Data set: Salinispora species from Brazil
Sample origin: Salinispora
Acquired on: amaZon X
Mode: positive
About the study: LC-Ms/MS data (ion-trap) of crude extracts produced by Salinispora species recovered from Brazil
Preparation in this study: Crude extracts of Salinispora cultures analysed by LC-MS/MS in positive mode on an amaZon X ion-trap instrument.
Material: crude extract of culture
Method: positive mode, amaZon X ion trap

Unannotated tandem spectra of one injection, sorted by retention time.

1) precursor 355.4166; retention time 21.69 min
201.1292 = 16 / 203.1317 = 8 / 207.1173 = 7 / 210.9692 = 13 / 213.1027 = 29 / 215.1354 = 15 / 223.1381 = 19 / 227.0913 = 42 / 228.1997 = 6 / 238.1568 = 11 / 239.1423 = 10 / 241.1174 = 45 / 245.1246 = 13 / 246.1520 = 5 / 247.0588 = 8 / 255.2671 = 11 / 259.1401 = 26 / 261.1375 = 23 / 263.1821 = 8 / 277.1044 = 7 / 299.1830 = 11 / 313.2820 = 11 / 317.1993 = 6 / 319.1599 = 52 / 319.3548 = 8 / 327.1792 = 7 / 337.2301 = 100 / 338.1802 = 11

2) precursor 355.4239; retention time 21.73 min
201.0035 = 26 / 209.1125 = 15 / 213.0973 = 28 / 223.0557 = 23 / 223.2422 = 16 / 227.1778 = 37 / 232.9297 = 9 / 241.0713 = 35 / 245.1113 = 28 / 247.0857 = 14 / 255.0838 = 21 / 261.1676 = 13 / 263.1753 = 8 / 273.1592 = 16 / 282.0950 = 12 / 286.2422 = 8 / 293.1798 = 9 / 295.1688 = 16 / 296.2420 = 10 / 299.2169 = 8 / 304.1172 = 10 / 309.2181 = 10 / 314.1290 = 8 / 319.2413 = 98 / 320.1502 = 16 / 327.1799 = 9 / 337.2533 = 100 / 338.1993 = 39

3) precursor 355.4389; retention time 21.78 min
201.1055 = 16 / 205.1519 = 18 / 213.1192 = 33 / 214.0856 = 13 / 215.2060 = 11 / 223.0709 = 19 / 227.1452 = 36 / 228.1482 = 10 / 237.0830 = 15 / 239.0815 = 8 / 241.1353 = 56 / 242.1482 = 12 / 245.0328 = 8 / 251.1362 = 23 / 255.1858 = 26 / 259.1793 = 7 / 260.1168 = 9 / 273.1484 = 15 / 281.1484 = 9 / 287.1793 = 16 / 295.1805 = 17 / 299.1320 = 20 / 309.1942 = 7 / 313.2037 = 32 / 319.2316 = 89 / 320.2764 = 37 / 337.2246 = 100 / 338.2648 = 28

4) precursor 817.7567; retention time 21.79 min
319.2827 = 3 / 337.1482 = 13 / 355.2611 = 100 / 373.2241 = 72 / 374.2372 = 4 / 391.2757 = 12 / 745.6519 = 3 / 781.4751 = 3 / 799.5841 = 2 / 800.2374 = 3

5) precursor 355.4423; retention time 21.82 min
207.0368 = 17 / 209.2423 = 8 / 211.1479 = 10 / 213.0356 = 10 / 214.1468 = 25 / 223.1251 = 28 / 227.1291 = 43 / 233.1792 = 15 / 236.0852 = 10 / 241.1649 = 43 / 245.1127 = 35 / 247.1799 = 15 / 249.1172 = 10 / 251.0228 = 9 / 255.1478 = 9 / 259.1084 = 21 / 260.8987 = 8 / 264.1481 = 20 / 285.1172 = 20 / 295.2690 = 12 / 296.1172 = 19 / 299.0578 = 23 / 301.3361 = 12 / 309.2735 = 8 / 319.2232 = 100 / 320.3038 = 26 / 337.2348 = 50 / 338.2129 = 19

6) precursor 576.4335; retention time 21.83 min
322.2453 = 2 / 339.2166 = 3 / 395.2947 = 3 / 396.2248 = 6 / 397.3883 = 3 / 498.4183 = 100 / 499.4221 = 36 / 516.4285 = 14 / 517.4629 = 3 / 558.4093 = 97 / 558.5707 = 11 / 559.4132 = 38 / 559.6787 = 2

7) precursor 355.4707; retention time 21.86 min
201.0348 = 50 / 207.1171 = 25 / 209.1800 = 16 / 213.0839 = 41 / 221.1170 = 15 / 225.0273 = 21 / 227.0681 = 59 / 229.1276 = 88 / 232.1490 = 19 / 239.1116 = 39 / 241.0909 = 54 / 255.1526 = 22 / 259.0721 = 19 / 261.1169 = 15 / 262.1793 = 17 / 269.2425 = 35 / 273.0856 = 22 / 280.2117 = 23 / 283.2420 = 23 / 285.1782 = 18 / 295.1866 = 25 / 297.2021 = 26 / 301.1751 = 38 / 318.6549 = 23 / 319.2407 = 75 / 320.1699 = 30 / 337.2343 = 100 / 338.2530 = 48

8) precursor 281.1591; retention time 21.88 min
235.0859 = 16 / 263.1298 = 100

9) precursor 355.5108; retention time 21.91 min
205.0859 = 12 / 206.9296 = 14 / 209.2107 = 18 / 213.0906 = 35 / 217.1483 = 6 / 219.2418 = 9 / 227.1274 = 21 / 229.0400 = 18 / 235.1473 = 5 / 237.1487 = 5 / 240.1481 = 5 / 241.1510 = 36 / 243.2546 = 10 / 244.9594 = 5 / 247.1480 = 10 / 249.1500 = 5 / 261.2000 = 11 / 263.1173 = 13 / 265.1793 = 5 / 275.0859 = 14 / 286.1483 = 16 / 291.2720 = 8 / 295.2598 = 19 / 301.2109 = 9 / 314.2420 = 19 / 319.1843 = 52 / 337.2206 = 100 / 338.2567 = 21

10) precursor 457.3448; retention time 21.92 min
210.9609 = 3 / 227.2201 = 2 / 239.1000 = 4 / 243.1385 = 3 / 267.2336 = 9 / 268.2191 = 3 / 285.1737 = 22 / 298.2213 = 2 / 309.2117 = 2 / 322.0318 = 4 / 341.9606 = 4 / 396.3284 = 100 / 397.3123 = 45 / 398.2775 = 4 / 403.2616 = 2 / 411.3378 = 3 / 414.1459 = 5 / 421.2249 = 25 / 421.3457 = 2 / 422.2380 = 8 / 438.2285 = 7 / 439.2341 = 92 / 439.4407 = 6 / 440.2654 = 25

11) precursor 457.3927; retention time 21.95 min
201.0230 = 2 / 205.0231 = 2 / 225.1171 = 5 / 239.1716 = 7 / 256.1165 = 2 / 267.2198 = 12 / 285.1627 = 16 / 285.2918 = 3 / 286.2047 = 6 / 303.2014 = 8 / 309.1325 = 8 / 313.1122 = 6 / 322.0099 = 4 / 330.1177 = 3 / 336.2429 = 3 / 340.0572 = 2 / 394.2101 = 2 / 396.3103 = 66 / 397.3033 = 26 / 397.4382 = 3 / 400.2108 = 3 / 404.2733 = 5 / 421.2594 = 18 / 422.2822 = 4 / 438.4616 = 4 / 439.2639 = 100 / 440.2336 = 24 / 440.3815 = 3

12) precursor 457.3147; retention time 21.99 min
205.0235 = 3 / 227.1917 = 4 / 231.0546 = 3 / 257.0689 = 3 / 267.2025 = 4 / 268.2615 = 4 / 285.2169 = 21 / 286.2553 = 6 / 295.1094 = 3 / 303.2433 = 5 / 307.0396 = 6 / 311.9942 = 3 / 321.1171 = 3 / 322.0899 = 2 / 393.0772 = 4 / 396.3401 = 47 / 397.3023 = 8 / 401.1486 = 2 / 403.2461 = 11 / 415.0553 = 3 / 421.2246 = 18 / 421.4692 = 3 / 422.1855 = 6 / 429.3047 = 4 / 438.2358 = 8 / 439.2726 = 100 / 439.4655 = 2 / 440.2319 = 21

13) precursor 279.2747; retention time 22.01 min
201.1486 = 56 / 218.8660 = 26 / 242.2425 = 35 / 260.2408 = 30 / 261.1665 = 100

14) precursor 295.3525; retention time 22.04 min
209.1480 = 22 / 239.0233 = 9 / 251.3046 = 18 / 277.1696 = 100

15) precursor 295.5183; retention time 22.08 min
207.0861 = 22 / 217.2104 = 15 / 231.2095 = 5 / 267.0203 = 2 / 277.1088 = 100

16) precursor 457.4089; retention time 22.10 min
215.1734 = 8 / 227.1449 = 12 / 255.1569 = 16 / 257.1974 = 8 / 260.2464 = 7 / 261.0132 = 7 / 267.1620 = 21 / 280.0815 = 9 / 285.1792 = 27 / 321.1512 = 12 / 322.1168 = 7 / 339.2573 = 14 / 351.2584 = 13 / 395.2759 = 7 / 396.2672 = 34 / 396.4512 = 7 / 397.2986 = 9 / 403.1839 = 8 / 409.2617 = 9 / 412.0952 = 18 / 420.1982 = 9 / 421.3410 = 34 / 422.0617 = 11 / 438.3239 = 49 / 439.2362 = 100 / 439.4520 = 10 / 439.9440 = 7 / 440.2451 = 22

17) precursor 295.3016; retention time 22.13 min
209.0854 = 12 / 276.2123 = 21 / 277.1947 = 100

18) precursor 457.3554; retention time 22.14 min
229.1810 = 7 / 253.0631 = 7 / 255.2119 = 10 / 264.9921 = 6 / 267.1762 = 31 / 281.0190 = 7 / 285.1551 = 33 / 300.1794 = 6 / 321.0812 = 13 / 329.0612 = 8 / 339.2307 = 21 / 339.3782 = 6 / 344.3985 = 10 / 351.2520 = 11 / 353.1555 = 9 / 357.1628 = 10 / 365.3050 = 9 / 396.3051 = 14 / 399.2322 = 8 / 418.2430 = 7 / 421.3157 = 54 / 422.0966 = 10 / 438.2460 = 53 / 438.4968 = 8 / 439.2764 = 100 / 440.1484 = 23 / 441.0996 = 6 / 447.8047 = 7

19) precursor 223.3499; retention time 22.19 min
204.9593 = 100

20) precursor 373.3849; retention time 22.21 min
209.0833 = 4 / 319.2427 = 15 / 337.2521 = 10 / 338.3088 = 2 / 355.2212 = 100 / 356.2501 = 13

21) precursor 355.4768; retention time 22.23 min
200.1457 = 12 / 201.0908 = 13 / 203.0386 = 13 / 209.0698 = 49 / 209.2253 = 10 / 211.0745 = 17 / 213.0966 = 56 / 215.0992 = 24 / 227.1360 = 50 / 237.1248 = 14 / 241.1545 = 29 / 242.2417 = 14 / 245.1375 = 27 / 247.0983 = 21 / 255.1558 = 13 / 257.0956 = 10 / 259.0922 = 23 / 263.1042 = 8 / 267.1484 = 10 / 273.1493 = 21 / 295.1915 = 18 / 296.2364 = 17 / 299.1456 = 13 / 313.1028 = 8 / 319.2388 = 100 / 337.2076 = 93 / 338.1993 = 35 / 338.2967 = 8

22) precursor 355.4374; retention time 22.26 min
201.0936 = 15 / 209.0810 = 51 / 211.0428 = 33 / 213.1105 = 52 / 215.1339 = 19 / 223.2383 = 11 / 227.1129 = 65 / 237.1828 = 19 / 240.1668 = 12 / 241.2162 = 39 / 245.1132 = 20 / 247.1240 = 15 / 254.2538 = 17 / 255.2097 = 15 / 263.1640 = 14 / 273.1898 = 18 / 277.1264 = 12 / 278.1439 = 13 / 279.2635 = 14 / 285.1296 = 22 / 289.2213 = 11 / 295.1790 = 53 / 297.2128 = 12 / 309.2030 = 20 / 319.1966 = 100 / 320.2515 = 36 / 337.2420 = 62 / 338.1833 = 44

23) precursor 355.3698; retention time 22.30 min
201.0718 = 7 / 209.0751 = 35 / 211.1022 = 5 / 213.0964 = 31 / 221.2387 = 16 / 227.1140 = 26 / 231.1797 = 6 / 233.1796 = 11 / 237.1593 = 7 / 239.1486 = 5 / 241.1069 = 18 / 243.1172 = 8 / 245.0535 = 12 / 249.0707 = 14 / 255.2473 = 25 / 261.1346 = 18 / 263.1124 = 6 / 277.1191 = 13 / 281.0859 = 7 / 285.1065 = 7 / 295.2394 = 13 / 309.1960 = 5 / 311.0545 = 6 / 319.2463 = 36 / 320.3089 = 9 / 337.2389 = 100 / 338.1980 = 7 / 346.1172 = 9

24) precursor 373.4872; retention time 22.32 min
241.1711 = 2 / 247.1172 = 3 / 313.1244 = 4 / 319.2410 = 6 / 320.2556 = 2 / 337.2474 = 10 / 355.2283 = 100 / 356.2631 = 10

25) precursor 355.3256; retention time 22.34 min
203.1166 = 15 / 209.1794 = 17 / 213.1489 = 100 / 215.1340 = 18 / 217.0541 = 17 / 221.0714 = 19 / 225.1167 = 14 / 227.1711 = 41 / 228.2105 = 24 / 229.1102 = 38 / 235.0859 = 16 / 241.1321 = 62 / 245.1307 = 28 / 247.1371 = 16 / 255.0421 = 20 / 263.2330 = 23 / 271.1541 = 15 / 277.1735 = 19 / 290.1793 = 13 / 295.1387 = 35 / 299.2472 = 18 / 313.1710 = 15 / 319.2127 = 66 / 319.3716 = 15 / 320.1854 = 19 / 327.1486 = 15 / 337.2935 = 62 / 338.1225 = 27

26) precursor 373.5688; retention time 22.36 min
209.0378 = 2 / 261.1760 = 2 / 319.2403 = 6 / 320.2790 = 4 / 337.2296 = 11 / 355.2625 = 100 / 356.2444 = 21

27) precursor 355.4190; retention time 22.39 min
209.0620 = 37 / 211.1868 = 5 / 213.0853 = 30 / 213.9907 = 6 / 215.2003 = 12 / 221.1467 = 26 / 227.0886 = 46 / 229.0237 = 12 / 239.0851 = 8 / 241.1854 = 13 / 243.2109 = 11 / 245.1099 = 41 / 254.0544 = 11 / 259.1794 = 9 / 263.0663 = 20 / 289.1783 = 8 / 291.1476 = 12 / 293.1794 = 34 / 294.2729 = 8 / 295.1368 = 18 / 296.2520 = 17 / 309.2987 = 19 / 314.0854 = 12 / 319.2274 = 90 / 320.2733 = 16 / 332.3971 = 4 / 337.2213 = 100 / 338.2712 = 15

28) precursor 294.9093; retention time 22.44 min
201.0540 = 7 / 223.0208 = 3 / 233.9584 = 5 / 250.1487 = 9 / 266.0544 = 13 / 276.0518 = 3 / 277.1227 = 100

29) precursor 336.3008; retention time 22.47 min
210.0547 = 3 / 211.0469 = 23 / 212.1195 = 47 / 213.0930 = 6 / 224.9919 = 2 / 227.1199 = 11 / 249.0233 = 4 / 254.1347 = 100 / 255.1431 = 6 / 281.1170 = 5 / 293.1979 = 71 / 294.1608 = 67 / 295.1077 = 16 / 317.1345 = 4 / 318.1484 = 2 / 318.9925 = 3

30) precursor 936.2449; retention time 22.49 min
340.0858 = 36 / 342.0242 = 41 / 393.9609 = 52 / 415.3047 = 60 / 422.2419 = 41 / 453.1803 = 37 / 455.2176 = 48 / 510.0950 = 76 / 519.2273 = 61 / 526.0262 = 44 / 530.2224 = 43 / 535.0865 = 69 / 553.1851 = 39 / 584.3370 = 36 / 597.3357 = 55 / 617.3364 = 38 / 636.3374 = 67 / 662.1184 = 100 / 726.4310 = 37 / 727.4619 = 44 / 770.2756 = 55 / 836.4400 = 50 / 851.4086 = 48 / 866.3693 = 39 / 899.3174 = 43 / 917.4680 = 81 / 918.3126 = 73 / 926.8389 = 84

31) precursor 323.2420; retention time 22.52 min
234.1484 = 23 / 263.1515 = 66 / 268.1089 = 40 / 268.2646 = 14 / 276.1677 = 53 / 284.1784 = 11 / 304.0860 = 19 / 305.0438 = 100 / 305.3020 = 83

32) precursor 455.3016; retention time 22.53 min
213.0191 = 8 / 261.1347 = 8 / 283.1675 = 19 / 284.1923 = 12 / 285.0066 = 7 / 297.2589 = 6 / 299.0952 = 5 / 301.1603 = 7 / 307.1732 = 6 / 309.2298 = 7 / 313.1814 = 5 / 328.2421 = 6 / 331.1611 = 10 / 349.1690 = 11 / 351.1403 = 5 / 355.2643 = 5 / 394.2081 = 19 / 395.1033 = 8 / 396.3561 = 7 / 413.2420 = 5 / 418.2857 = 19 / 418.4232 = 7 / 419.3634 = 10 / 436.2614 = 97 / 436.6815 = 11 / 437.3495 = 100 / 438.2812 = 45 / 445.2669 = 6

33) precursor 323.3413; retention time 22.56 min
226.9601 = 17 / 261.1158 = 12 / 287.0850 = 9 / 305.1281 = 100

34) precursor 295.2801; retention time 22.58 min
231.1459 = 27 / 238.9608 = 6 / 250.0863 = 3 / 276.1202 = 5 / 277.1703 = 100 / 286.0248 = 46

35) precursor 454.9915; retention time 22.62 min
225.2106 = 4 / 255.1713 = 5 / 261.1353 = 5 / 265.1094 = 4 / 274.1169 = 4 / 284.1795 = 5 / 301.1257 = 11 / 305.0361 = 6 / 310.1664 = 5 / 315.0793 = 5 / 324.1447 = 8 / 335.0911 = 5 / 348.1578 = 6 / 359.1483 = 4 / 391.0847 = 4 / 392.2906 = 8 / 395.0768 = 6 / 406.0233 = 4 / 408.3559 = 7 / 418.2229 = 27 / 419.2585 = 17 / 424.2152 = 5 / 436.2354 = 100 / 436.3967 = 8 / 437.3061 = 72 / 437.4389 = 8 / 438.3487 = 8 / 445.1415 = 9

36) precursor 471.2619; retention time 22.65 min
213.0336 = 29 / 271.2544 = 3 / 272.1096 = 2 / 281.0761 = 100 / 282.0645 = 6 / 297.0471 = 3 / 299.0892 = 52 / 300.0622 = 16 / 307.0858 = 3 / 313.2134 = 3 / 334.2507 = 3 / 342.0857 = 3 / 353.1780 = 6 / 355.0660 = 3 / 364.2120 = 4 / 367.1434 = 74 / 368.1037 = 7 / 385.1282 = 75 / 386.0933 = 10 / 394.2338 = 4 / 397.1034 = 4 / 408.1633 = 2 / 417.2698 = 4 / 434.2144 = 6 / 435.3294 = 15 / 452.2722 = 16 / 453.2916 = 35 / 454.2798 = 3

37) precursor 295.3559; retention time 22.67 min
207.0549 = 5 / 217.0858 = 23 / 219.1172 = 11 / 235.2416 = 17 / 238.9886 = 3 / 276.1797 = 26 / 277.1231 = 100 / 277.2411 = 11

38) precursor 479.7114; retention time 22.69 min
239.1437 = 2 / 277.1779 = 3 / 283.1502 = 13 / 297.1537 = 4 / 302.1171 = 2 / 321.1989 = 17 / 322.1748 = 7 / 349.1909 = 5 / 351.2328 = 53 / 352.2025 = 10 / 358.2422 = 3 / 461.2764 = 23 / 462.3267 = 100 / 463.3401 = 6

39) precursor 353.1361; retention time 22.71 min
200.0388 = 9 / 210.9919 = 22 / 216.1066 = 100 / 217.1566 = 14 / 225.0159 = 23 / 231.1393 = 19 / 235.1170 = 22 / 239.0551 = 19 / 249.1784 = 7 / 257.1160 = 9 / 266.1502 = 16 / 268.0534 = 9 / 270.1173 = 17 / 271.1422 = 42 / 281.1169 = 59 / 289.0769 = 11 / 292.1791 = 11 / 293.2106 = 11 / 306.1361 = 53 / 316.1169 = 9 / 317.1799 = 9 / 324.2108 = 25 / 325.3038 = 7 / 329.3016 = 9 / 334.1427 = 75 / 334.8060 = 11 / 335.1776 = 78 / 336.2417 = 14

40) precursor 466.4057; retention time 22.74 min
209.0257 = 2 / 319.1776 = 10 / 337.2374 = 22 / 338.2613 = 2 / 355.2876 = 7 / 356.3038 = 3 / 363.1439 = 2 / 373.2777 = 2 / 412.2733 = 100 / 413.2793 = 10 / 430.2614 = 95 / 431.2791 = 9 / 448.2773 = 37 / 449.1655 = 2 / 457.1172 = 4

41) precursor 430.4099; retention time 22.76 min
209.1150 = 2 / 319.2272 = 10 / 337.2491 = 35 / 394.3010 = 3 / 412.2708 = 100 / 413.2404 = 4

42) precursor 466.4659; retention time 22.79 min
319.2275 = 3 / 320.2991 = 3 / 337.2526 = 17 / 338.2744 = 3 / 355.2795 = 10 / 412.2920 = 98 / 413.3170 = 12 / 430.2803 = 100 / 431.2479 = 9 / 448.2542 = 40 / 449.2833 = 3

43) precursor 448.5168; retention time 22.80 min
319.2224 = 7 / 337.2471 = 23 / 338.2863 = 5 / 355.2385 = 3 / 373.2568 = 3 / 412.2638 = 100 / 413.2690 = 22 / 430.2928 = 81 / 431.2729 = 8

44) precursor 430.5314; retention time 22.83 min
227.2060 = 3 / 319.2271 = 10 / 337.2449 = 36 / 338.2228 = 6 / 394.2111 = 4 / 412.2756 = 100 / 413.2569 = 30

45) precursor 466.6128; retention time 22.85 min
319.2735 = 4 / 337.2573 = 15 / 338.1569 = 2 / 355.2680 = 5 / 356.2426 = 2 / 373.2153 = 3 / 412.2773 = 83 / 413.2780 = 17 / 430.3071 = 100 / 431.2789 = 16 / 448.2704 = 37 / 448.4549 = 2 / 449.2902 = 5

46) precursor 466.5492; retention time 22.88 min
213.0295 = 2 / 319.1864 = 5 / 337.2527 = 22 / 338.3118 = 7 / 355.2175 = 7 / 356.2837 = 3 / 373.2840 = 6 / 412.2963 = 93 / 413.2697 = 21 / 430.2797 = 100 / 430.4247 = 6 / 431.2724 = 12 / 448.2997 = 48 / 449.2844 = 5

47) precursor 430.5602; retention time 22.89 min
209.0145 = 4 / 215.1484 = 2 / 319.2340 = 12 / 337.2360 = 32 / 338.2836 = 14 / 384.1053 = 3 / 394.2228 = 5 / 412.2556 = 100 / 413.2667 = 19 / 413.4272 = 4

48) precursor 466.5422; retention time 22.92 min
319.2679 = 7 / 337.2297 = 21 / 355.2407 = 7 / 356.2845 = 2 / 412.2785 = 92 / 413.2895 = 18 / 430.2520 = 100 / 431.2673 = 17 / 448.2961 = 41 / 449.2132 = 5

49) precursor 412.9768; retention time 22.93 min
201.0846 = 5 / 203.0547 = 7 / 223.0540 = 7 / 223.9920 = 8 / 225.1182 = 11 / 227.0858 = 7 / 247.9333 = 6 / 253.0334 = 6 / 283.1169 = 21 / 287.0851 = 5 / 295.1608 = 7 / 296.2732 = 5 / 307.2809 = 8 / 313.0862 = 8 / 319.1773 = 23 / 320.0146 = 10 / 335.1486 = 8 / 337.2050 = 100 / 337.3960 = 28 / 338.1969 = 17 / 351.2240 = 7 / 353.2733 = 7 / 356.1179 = 6 / 366.2557 = 7 / 367.4292 = 7 / 377.1870 = 10 / 394.2620 = 49 / 395.2684 = 21

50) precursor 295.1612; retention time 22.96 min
210.9921 = 39 / 217.0858 = 75 / 231.2104 = 16 / 235.1168 = 66 / 248.2401 = 7 / 249.2075 = 12 / 250.0556 = 9 / 276.1478 = 39 / 277.2651 = 100 / 283.1795 = 89

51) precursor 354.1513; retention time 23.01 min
206.0236 = 2 / 209.0855 = 2 / 217.1156 = 2 / 227.1221 = 5 / 241.0538 = 6 / 249.0853 = 3 / 251.1796 = 6 / 267.1168 = 4 / 291.1805 = 7 / 293.2110 = 3 / 295.1914 = 2 / 306.9922 = 2 / 309.2256 = 3 / 313.2110 = 9 / 319.2025 = 17 / 320.1162 = 3 / 335.1760 = 53 / 336.1931 = 5 / 337.2395 = 100
